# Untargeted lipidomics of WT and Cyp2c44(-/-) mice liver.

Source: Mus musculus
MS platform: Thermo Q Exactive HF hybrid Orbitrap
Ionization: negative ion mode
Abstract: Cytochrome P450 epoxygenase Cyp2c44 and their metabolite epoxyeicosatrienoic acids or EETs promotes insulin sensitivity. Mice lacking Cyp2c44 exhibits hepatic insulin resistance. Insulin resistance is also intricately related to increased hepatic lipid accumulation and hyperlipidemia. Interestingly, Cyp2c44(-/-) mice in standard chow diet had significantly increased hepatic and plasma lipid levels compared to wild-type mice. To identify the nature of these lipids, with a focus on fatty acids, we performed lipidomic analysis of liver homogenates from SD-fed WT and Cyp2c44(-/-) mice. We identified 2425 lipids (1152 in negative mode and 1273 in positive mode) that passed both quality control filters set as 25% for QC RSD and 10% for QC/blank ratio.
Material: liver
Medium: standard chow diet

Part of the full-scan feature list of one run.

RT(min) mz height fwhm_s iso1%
8.71 201.3958 2.6e5 6 -
8.71 872.5622 2.3e5 4 -
8.71 805.6685 2.3e5 5 -
8.71 201.4018 1.6e5 6 -
8.71 862.5988 1.1e5 6 -
8.71 1515.0603 8.8e4 10 -
8.73 892.6072 3.3e5 9 -
8.73 904.5305 1.2e5 5 -
8.75 723.4954 2.8e5 5 -
8.77 728.5235 1.2e6 6 43
8.77 698.5139 8.0e5 5 -
8.77 207.6489 6.4e5 5 -
8.77 1526.1134 4.3e5 8 99
8.77 207.6552 4.1e5 5 -
8.77 810.5650 3.7e5 5 -
8.77 864.6133 3.6e5 5 47
8.77 898.5821 3.3e5 5 -
8.77 820.5603 3.3e5 4 50
8.77 207.8996 3.3e5 5 -
8.77 725.5330 2.2e5 10 -
8.77 207.9059 2.1e5 5 -
8.77 762.5442 1.1e5 5 -
8.79 838.5601 1.0e6 9 54
8.79 1304.0516 1.0e6 3 -
8.79 863.5661 1.0e6 5 65
8.79 1558.0876 7.5e5 5 92
8.79 1497.1396 5.6e5 5 -
8.79 650.4967 4.6e5 3 -
8.79 801.6119 3.7e5 5 -
8.81 1579.1500 1.1e6 7 54
8.81 801.5653 9.6e5 5 -
8.81 608.5265 7.9e5 5 47
8.81 736.5292 4.8e5 7 -
8.81 880.5316 3.5e5 5 -
8.81 572.4805 3.2e5 5 -
8.81 1499.1434 2.2e5 5 -
8.81 932.6424 2.1e5 6 -
8.81 1434.0643 1.1e5 6 -
8.81 1502.1158 1.1e5 7 74
8.81 214.1530 9.7e4 5 -
8.82 1485.0753 1.1e6 5 -
8.82 868.6081 1.1e6 5 50
8.82 889.5808 7.8e5 6 55
8.82 690.5081 4.8e5 4 -
8.82 703.6619 4.2e5 8 52
8.82 1544.0967 3.7e5 6 55
8.82 300.9624 3.2e5 12 -
8.82 1540.1345 3.0e5 7 90
8.82 800.5607 2.7e5 6 -
8.82 1110.7103 2.2e5 3 -
8.82 838.5982 2.1e5 5 -
8.84 1454.8755 8.1e5 5 82
8.84 1518.0890 6.9e5 7 94
8.84 814.5605 5.6e5 6 59
8.84 915.5980 3.8e5 5 39
8.84 1483.9851 8.0e4 4 -
8.86 1528.1277 2.9e5 10 91
8.86 856.5319 2.6e5 4 -
8.86 1235.8038 2.5e5 4 83
8.86 1581.1623 2.3e5 10 -
8.86 605.5881 1.6e5 7 -
8.86 852.5735 8.7e4 8 -
8.88 1494.0924 1.1e6 4 93
8.88 1520.1054 1.1e6 4 89
8.88 908.6376 1.0e6 7 53
8.88 509.4941 4.3e5 10 36
8.88 810.5297 4.3e5 7 45
8.88 840.5743 3.9e5 6 52
8.88 1546.1206 3.6e5 4 97
8.88 631.6032 3.0e5 6 -
8.88 814.5956 2.7e5 8 -
8.88 679.6247 2.7e5 4 58
8.88 810.6031 1.8e5 7 -
8.88 1568.1656 1.6e5 4 -
8.88 1475.1442 9.3e4 7 -
8.88 765.6962 8.4e4 7 -
8.88 329.1613 8.3e4 8 -
8.90 802.5632 9.2e5 10 43
8.90 761.7036 7.4e5 9 -
8.90 870.6236 6.0e5 6 52
8.90 620.5257 5.1e5 3 -
8.90 628.5522 4.0e5 6 39
8.90 815.6332 3.5e5 4 -
8.90 619.6035 3.3e5 6 41
8.90 686.5723 2.8e5 3 -
8.90 717.6772 2.5e5 6 -
8.90 891.5953 1.8e5 4 -
8.90 738.5447 1.7e5 9 -
8.90 707.6558 1.5e5 13 -
8.90 828.5752 1.2e5 7 -
8.90 867.6312 9.5e4 10 -
8.90 779.7115 9.3e4 7 -
8.90 647.5997 9.0e4 7 -
8.90 331.1404 8.5e4 8 -
8.90 227.1292 8.2e4 7 -
8.92 1468.8913 7.7e5 5 78
8.92 1556.1627 3.9e5 6 98
8.92 1479.9548 3.8e5 15 79
8.92 622.5415 2.6e5 5 -
8.92 1477.9386 1.6e5 5 79
8.94 890.6298 1.0e6 4 48
8.94 208.1530 7.7e5 5 -
8.94 1582.1781 4.1e5 6 115
8.94 918.6581 3.7e5 6 -
8.94 1514.1548 2.3e5 5 97
8.94 786.6036 2.1e5 5 -
8.94 824.5812 1.8e5 7 -
8.96 647.6350 1.2e6 6 50
8.96 677.6455 1.0e6 6 50
8.96 865.5806 8.0e5 5 -
8.96 866.5883 7.2e5 6 44
8.96 649.6496 6.6e5 6 46
8.96 1451.1321 5.1e5 5 -
8.96 886.6402 4.0e5 8 -
8.96 743.6933 1.8e5 10 67
8.96 214.6569 1.5e5 5 -
8.96 718.6799 1.2e5 8 -
8.98 843.5953 8.8e5 5 -
8.98 523.5100 7.2e5 10 33
8.98 764.5600 6.4e5 6 56
8.98 775.7193 6.0e5 5 43
8.98 805.7282 4.1e5 5 63
8.98 693.5317 4.1e5 5 -
8.98 783.5745 3.7e5 5 -
8.98 762.7071 3.4e5 10 -
8.98 537.5259 3.2e5 15 36
8.98 689.6448 3.1e5 5 58
8.98 787.7198 2.9e5 6 -
8.98 747.6880 2.6e5 9 54
8.98 719.6565 2.4e5 6 -
8.98 675.4956 1.8e5 6 -
8.98 859.7758 1.7e5 16 66
8.98 903.7989 1.6e5 17 -
8.98 791.7122 1.6e5 11 55
8.98 649.6140 1.6e5 11 -
8.98 661.6143 1.6e5 6 -
8.98 549.5259 1.5e5 12 -
8.98 777.6963 1.5e5 13 56
8.98 311.2236 1.5e5 36 -
8.98 1161.7375 1.4e5 5 -
8.98 875.7680 1.3e5 17 -
8.98 733.6733 1.3e5 14 -
8.98 835.7378 1.2e5 13 -
8.98 863.7669 1.2e5 17 -
8.98 861.7530 1.2e5 10 -
8.98 831.7437 1.1e5 12 -
8.98 817.7301 1.0e5 9 -
8.98 1011.7134 1.0e5 9 -
8.98 675.6297 9.2e4 7 -
9.00 731.6936 8.7e5 8 56
9.00 691.6608 7.2e5 8 49
9.00 763.7192 6.7e5 12 47
9.00 1072.7385 6.7e5 4 68
9.00 749.7028 5.9e5 7 52
9.00 1213.7680 5.9e5 6 63
9.00 1555.2178 4.2e5 4 -
9.00 819.7429 3.4e5 17 -
9.00 598.5422 2.7e5 4 -
9.00 1553.2015 2.6e5 6 -
9.00 769.6220 2.5e5 9 -
9.00 897.6339 2.1e5 7 -
9.00 207.4123 1.9e5 6 -
9.00 757.7087 1.8e5 4 -
9.00 705.6419 1.3e5 11 -
9.00 645.6196 1.3e5 8 -
9.00 819.6207 1.1e5 6 -
9.00 893.7803 8.4e4 13 -
9.01 1529.2036 7.5e5 4 97
9.01 885.6404 6.4e5 10 -
9.01 1156.7775 4.4e5 4 -
9.01 743.6049 4.3e5 4 -
9.01 793.6001 3.3e5 4 -
9.01 200.9084 3.3e5 4 -
9.01 663.6629 1.5e5 10 -
9.01 568.5310 1.1e5 4 -
9.03 1263.8322 1.2e6 5 82
9.03 894.6589 8.9e5 7 62
9.03 866.6292 8.5e5 5 45
9.03 714.5447 3.8e5 6 -
9.03 698.5503 3.6e5 5 -
9.03 1279.8272 2.8e5 5 -
9.03 1103.7319 2.5e5 5 -
9.03 920.6740 1.3e5 15 -
9.03 1105.7427 1.1e5 9 -
9.03 659.6351 9.0e4 6 -
9.05 747.7238 1.2e6 4 50
9.05 820.6115 9.6e5 4 51
9.05 600.5136 7.2e5 4 -
9.05 934.6557 5.2e5 4 -
9.05 777.7348 4.3e5 8 62
9.05 826.6423 4.1e5 4 49
9.05 872.6397 3.5e5 4 55
9.05 1481.9701 3.3e5 8 -
9.05 850.5622 3.2e5 19 59
9.05 627.5321 2.8e5 4 -
9.05 713.5372 2.0e5 5 -
9.05 740.5612 1.5e5 6 -
9.05 763.6826 1.5e5 14 -
9.05 704.5499 1.4e5 11 -
9.05 856.6072 1.4e5 7 -
9.05 766.5745 1.4e5 9 -
9.05 889.7826 1.2e5 13 -
9.05 933.8105 1.1e5 9 -
9.07 797.5893 1.2e6 10 -
9.07 762.5093 1.1e6 15 45
9.07 1463.9609 8.7e5 8 81
9.07 1193.7907 5.8e5 4 -
9.07 1048.7389 5.1e5 4 -
9.07 732.5546 3.6e5 6 52
9.07 1074.7531 3.0e5 9 -
9.07 738.5089 2.6e5 15 46
9.07 878.5929 2.6e5 11 54
9.07 998.7312 2.2e5 7 -
9.07 788.5244 2.1e5 10 -
9.07 231.9319 1.3e5 10 -
9.07 808.7493 9.9e4 9 -
9.07 273.0982 8.5e4 30 -
9.09 826.5612 3.3e5 11 52
9.09 936.6705 3.1e5 6 75
9.09 842.6335 2.9e5 4 -
9.09 833.8010 1.6e5 7 70
9.11 910.6562 1.1e6 4 56
9.11 807.6130 9.5e5 3 28
9.11 721.6718 7.3e5 6 51
9.11 673.6511 6.6e5 7 54
9.11 872.6831 5.9e5 4 -
9.11 784.5871 3.8e5 7 56
9.11 1590.2900 3.6e5 8 -
9.11 714.5096 2.1e5 9 -
9.11 855.5958 1.6e5 10 -
9.11 403.1979 9.0e4 20 -
9.13 551.5418 1.1e6 6 36
9.13 803.7504 1.0e6 8 62
9.13 708.6159 8.7e5 5 51
9.13 661.6508 8.2e5 10 49
9.13 682.6000 7.2e5 6 46
9.13 789.7354 6.3e5 15 54
9.13 912.6695 5.6e5 5 49
9.13 1050.7532 4.7e5 7 73
9.13 759.7250 4.5e5 8 47
9.13 861.7917 4.0e5 16 51
9.13 1461.9471 3.9e5 6 88
9.13 255.2332 3.7e5 41 -
9.13 674.5601 3.6e5 5 -
9.13 788.6177 3.5e5 5 -
9.13 1190.7715 3.2e5 9 -
9.13 889.8234 3.2e5 7 59
9.13 949.7372 2.4e5 10 51
9.13 833.7580 2.2e5 22 -
9.13 887.8065 2.2e5 8 -
9.13 762.6014 2.2e5 5 -
9.13 905.8164 2.0e5 9 -
9.13 821.7595 1.9e5 16 -
9.13 706.6031 1.8e5 5 -
9.13 875.8089 1.8e5 13 74
9.13 820.7476 1.8e5 15 -
9.13 845.7584 1.7e5 14 66
9.13 214.9694 1.6e5 9 -
9.13 873.7867 1.5e5 9 -
9.13 947.7231 1.5e5 12 -
9.13 843.7832 1.5e5 11 -
9.13 577.5573 1.5e5 8 -
9.13 873.8332 1.4e5 12 -
9.13 971.7181 1.4e5 4 -
9.13 859.8517 1.4e5 5 -
9.13 973.7350 1.4e5 7 -
9.13 997.7345 1.4e5 13 -
9.13 651.4475 1.3e5 7 -
9.13 339.2549 1.3e5 9 -
9.13 771.7235 1.2e5 7 -
9.13 929.8545 1.2e5 6 -
9.13 1057.7509 1.1e5 6 -
9.13 975.8588 1.1e5 16 -
9.13 667.4435 1.1e5 11 -
9.13 579.5354 1.0e5 9 -
9.13 1482.9848 1.0e5 4 -
9.13 935.8269 9.2e4 8 -
9.13 879.8029 7.9e4 5 -
9.15 691.6964 1.3e6 3 36
9.15 990.7114 1.2e6 5 -
9.15 565.5568 1.1e6 5 44
9.15 773.7407 1.1e6 6 55
9.15 405.3018 1.0e6 10 26
9.15 702.5456 9.1e5 5 -
9.15 1084.7607 8.1e5 5 63
9.15 814.6427 6.6e5 5 48
9.15 845.7983 6.4e5 6 63
9.15 817.7663 6.1e5 6 63
9.15 847.7746 5.1e5 6 62
9.15 726.6278 4.5e5 3 -
9.15 785.7418 4.1e5 5 -
9.15 791.7494 3.5e5 10 50
9.15 859.8103 3.1e5 3 -
9.15 903.8431 3.1e5 6 61
9.15 343.2287 2.9e5 6 -
9.15 591.5729 2.9e5 6 -
9.15 829.7658 2.8e5 6 57
9.15 735.6882 2.8e5 8 -
9.15 815.7889 2.7e5 9 67
9.15 863.8094 2.6e5 6 -
9.15 761.7393 2.6e5 8 66
9.15 295.2287 2.4e5 9 -
9.15 901.8233 2.1e5 8 82
9.15 687.6677 2.1e5 6 49
9.15 871.8155 2.0e5 7 67
9.15 919.8362 1.9e5 12 75
9.15 877.7853 1.9e5 15 -
9.15 817.8031 1.9e5 14 59
9.15 917.8166 1.8e5 12 53
9.15 945.8473 1.7e5 6 61
9.15 593.5517 1.6e5 6 -
9.15 1013.7300 1.5e5 12 -
9.15 283.1919 1.4e5 35 -
9.15 947.8678 1.3e5 7 -
9.15 605.5898 1.3e5 3 -
9.15 563.5411 1.2e5 14 -
9.15 931.8297 1.2e5 7 -
9.15 959.8676 1.2e5 7 -
9.15 987.7151 1.2e5 11 -
9.15 607.5678 1.0e5 10 -
9.15 989.7290 9.7e4 9 -
9.16 639.5213 1.2e6 3 42
9.16 797.6531 1.0e6 4 60
9.16 214.4200 7.5e5 4 -
9.16 863.6886 6.6e5 5 46
9.16 704.5595 6.1e5 4 -
9.16 214.4267 4.8e5 4 -
9.16 214.6707 3.9e5 4 -
9.16 848.6572 3.8e5 7 -
9.16 844.6090 3.1e5 5 -
9.16 214.6774 2.6e5 4 -
9.18 798.6045 6.8e5 7 48
9.18 700.6120 3.1e5 6 -
9.21 207.9160 9.4e5 6 14
9.21 208.1667 4.6e5 5 -
9.23 207.9223 8.4e5 5 -
9.23 821.6336 7.8e5 6 52
9.23 899.6472 7.8e5 7 50
9.23 787.7573 6.9e5 6 64
9.23 746.5715 5.2e5 6 47
9.23 1477.2685 5.0e5 5 -
9.23 208.1730 4.3e5 5 -
9.23 696.6123 2.7e5 6 -
9.23 819.7839 1.5e5 12 67
9.24 1000.7396 1.1e6 5 70
9.24 1452.2580 8.4e5 5 49
9.24 1026.7539 8.2e5 5 66
9.24 732.5773 7.9e5 6 46
9.24 769.6246 7.7e5 6 57
9.24 789.7702 5.5e5 7 -
9.24 618.5787 5.0e5 5 -
9.24 681.5780 4.8e5 5 -
9.24 680.5779 4.2e5 6 -
9.24 1076.7667 3.6e5 7 -
9.24 670.5999 2.4e5 5 -
9.24 824.6250 1.6e5 5 -
9.24 300.9610 1.5e5 12 -
9.24 329.1614 8.7e4 28 -
9.26 628.5445 1.1e6 4 34
9.26 655.5633 9.7e5 6 51
9.26 1052.7706 7.5e5 6 73
9.26 706.5618 5.2e5 4 -
9.26 1058.7527 1.3e5 5 -
9.26 898.6907 1.1e5 5 -
9.26 792.7914 1.0e5 5 -
9.28 820.6464 1.2e6 3 -
9.28 808.6231 5.0e5 9 46
9.28 801.7716 2.8e5 8 55
9.28 807.6096 2.6e5 6 -
9.28 786.6045 2.5e5 5 -
9.28 876.6850 1.1e5 7 -
9.28 807.7768 1.1e5 10 -
9.30 785.6468 9.9e5 5 45
9.30 913.6642 7.4e5 5 -
9.30 835.6477 6.9e5 5 50
9.30 211.4200 6.6e5 6 -
9.30 763.7181 6.0e5 6 51
9.30 715.6978 5.6e5 6 50
9.30 1002.7527 5.0e5 7 56
9.30 211.4265 4.2e5 6 -
9.30 211.6707 3.5e5 5 -
9.30 976.7396 3.4e5 5 -
9.30 211.6771 2.2e5 6 -
9.30 1113.7930 1.8e5 5 -
9.32 761.7402 1.0e6 5 56
9.32 888.6709 1.0e6 6 52
9.32 1018.7430 9.8e5 5 -
9.32 668.5761 6.9e5 5 -
9.32 790.5407 6.3e5 9 44
9.32 862.6570 6.2e5 5 -
9.32 704.6214 5.7e5 5 -
9.32 874.7002 5.4e5 3 -
9.32 703.6969 5.3e5 9 54
9.32 802.5622 5.1e5 9 -
9.32 782.6081 4.7e5 7 51
9.32 804.5772 4.5e5 9 -
9.32 830.5988 3.7e5 12 -
9.32 746.5931 3.5e5 4 -
9.32 784.6240 3.3e5 6 -
9.32 767.5437 3.1e5 9 -
